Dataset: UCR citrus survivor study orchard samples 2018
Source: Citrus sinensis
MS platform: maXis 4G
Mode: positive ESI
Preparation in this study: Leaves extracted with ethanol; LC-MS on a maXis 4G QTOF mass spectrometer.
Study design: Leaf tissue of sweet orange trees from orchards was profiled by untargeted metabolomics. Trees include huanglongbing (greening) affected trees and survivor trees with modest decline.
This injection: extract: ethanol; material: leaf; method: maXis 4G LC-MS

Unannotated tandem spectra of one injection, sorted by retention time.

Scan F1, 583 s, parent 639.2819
 mass/charge       I(rel)
    639.2839          100
    637.3086           13
    636.2933            7
    582.3654           11
    581.3654            9
    565.2498           13
    547.2260            8
    539.2614           11
    538.2567           17
    537.2480           10
    521.2537           12
    506.2305            7
    503.2428           11
    478.2360           10
    465.2292           24
    452.2235            9
    451.2110           25
    434.2452            8
    423.2515            6
    421.1668            6
    335.2609            7
    326.1681            6

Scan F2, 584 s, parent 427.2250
 mass/charge       I(rel)
    427.2246          100
    425.2623           17
    425.2237            8
    425.1873            8
    424.7575            6
    370.1461            6
    368.0192            5
    332.1677            5
    330.1098            7
    309.0815            5
    290.0843            5
    219.1420            8
    205.1255            7
    189.0925            6
    165.0920           10
    151.0070            5
    147.0822            5
    145.1036            6
    137.0249            5
    119.0869            8
     91.0337            5
     85.0314            6

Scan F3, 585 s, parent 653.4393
 mass/charge       I(rel)
    653.4382          100
    651.4368           23
    650.4866           14
    622.2825           15
    614.3169           21
    613.2932           21
    611.2449           25
    491.2618           14
    438.2429           18
    428.2219           23
    427.2252           25
    423.7441           18
    423.2399           32
    421.2170           14
    403.6597           15
    399.2030           20
    373.2311           18
    367.2448           17
    359.2148           14
    324.1520           19
    269.1039           26
    127.0389           19

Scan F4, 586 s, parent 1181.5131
 mass/charge       I(rel)
    594.2797            4
    593.2695           16
    592.2629           35
    591.2597          100
    589.2446            5
    533.2535            2
    532.2463            6
    531.2370            5
    488.2543            2
    487.2489            4

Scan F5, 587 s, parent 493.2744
 mass/charge       I(rel)
    493.2739          100
    452.7435           14
    444.7418           16
    444.2379           24
    367.1812           26
    366.1100           16
    365.3084           17
    365.1603           30
    364.9868           16
    358.6588           14
    328.2001           16
    316.1169           24
    295.1039           14
    271.1108           16
    269.1028           19
    267.0891           31
    251.1004           28
    233.0859           17
    205.0832           19
    193.0571           14
    109.1020           18
     85.0252           18

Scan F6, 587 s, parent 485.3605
 mass/charge       I(rel)
    485.3599          100
    483.2487           16
    482.3714           14
    447.2658           12
    439.2470           12
    421.1473           12
    395.2171           16
    354.1211           13
    293.1671           11
    262.0811           13
    237.0658           13
    229.0849           12
    191.0728           12
    187.0670           13
    181.0876           21
    137.0635           16
    135.1152           12
    125.0946           13
    122.1029           12
    109.1037           11
     97.1005           14
     91.0371           12

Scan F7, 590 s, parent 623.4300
 mass/charge       I(rel)
    623.4296          100
    621.2935           63
    620.3964           76
    609.4603           38
    605.4304           60
    604.4968           48
    581.2800           48
    549.2607           39
    518.2122           42
    504.2261           49
    459.1106           40
    457.2070           44
    401.2881           39
    393.9760           47
    391.1909           52
    384.7427           37
    333.2399           62
    254.9221           45
    215.1260           41
    181.9849           38
    159.1157           43
    137.0943           39

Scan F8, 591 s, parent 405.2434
 mass/charge       I(rel)
    405.2418           25
    403.1778           10
    375.7460            9
    295.1353           14
    283.1326            9
    281.1185           19
    271.1289           14
    269.1189           85
    256.1070           14
    255.1027           84
    251.0704            8
    243.1036           27
    229.0850            9
    215.0744           12
    203.0722           39
    201.0574           11
    199.0409           12
    190.0603           16
    189.0545          100
    175.0338           10
    163.1486           15
    131.0495           12

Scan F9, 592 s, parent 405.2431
 mass/charge       I(rel)
    405.2487           20
    403.2710           20
    403.1711           13
    373.0914           14
    345.1197           11
    336.1261           12
    295.1317           16
    281.1192           17
    270.1190           17
    269.1154           28
    256.1081           11
    255.1062           77
    243.1031           19
    229.0850           11
    203.1729           11
    203.0695           19
    191.0698           13
    190.0582           25
    189.0550          100
    163.1480           41
    159.0467           18
    133.1021           11

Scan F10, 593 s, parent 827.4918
 mass/charge       I(rel)
    827.4902          100
    825.5251            4
    825.4769            2
    824.5173            2
    823.5236            3
    551.2852            3
    550.2718            3
    549.2740            8
    521.3012            2
    520.2943            4
    519.2928           17
    413.2162            2
    337.2704            1
    335.2591            3
    333.1986            1
    331.1873            2
    291.1982            1
    243.0850            3
    241.0779            1
    201.0862            1
    159.1187            2
    135.1166            2

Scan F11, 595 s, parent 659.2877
 mass/charge       I(rel)
    659.2869          100
    657.4005            2
    657.2921            5
    656.3109            3
    611.2653            2
    583.2755            2
    501.2468            2
    498.2569            2
    392.1772            3
    335.1253            2
    330.2352            2
    313.2090            4
    295.1482            2
    291.2054            2
    186.9855            2
    169.0976            2
    167.0709            2
    124.0841            2
    123.1209            2
    104.1095            2
    103.0792            2
     81.0691            2

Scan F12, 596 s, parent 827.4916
 mass/charge       I(rel)
    827.4919          100
    825.5344            1
    824.5003            2
    823.5273            2
    823.4012            1
    730.4269            1
    673.2551            1
    551.2806            3
    550.2653            3
    549.2712           11
    521.2989            2
    519.2850           13
    335.2560            2
    331.1902            3
    313.2738            3
    291.1969            2
    261.2265            1
    243.0840            3
    184.0669            1
    175.1493            1
    153.1019            1
    133.0985            1
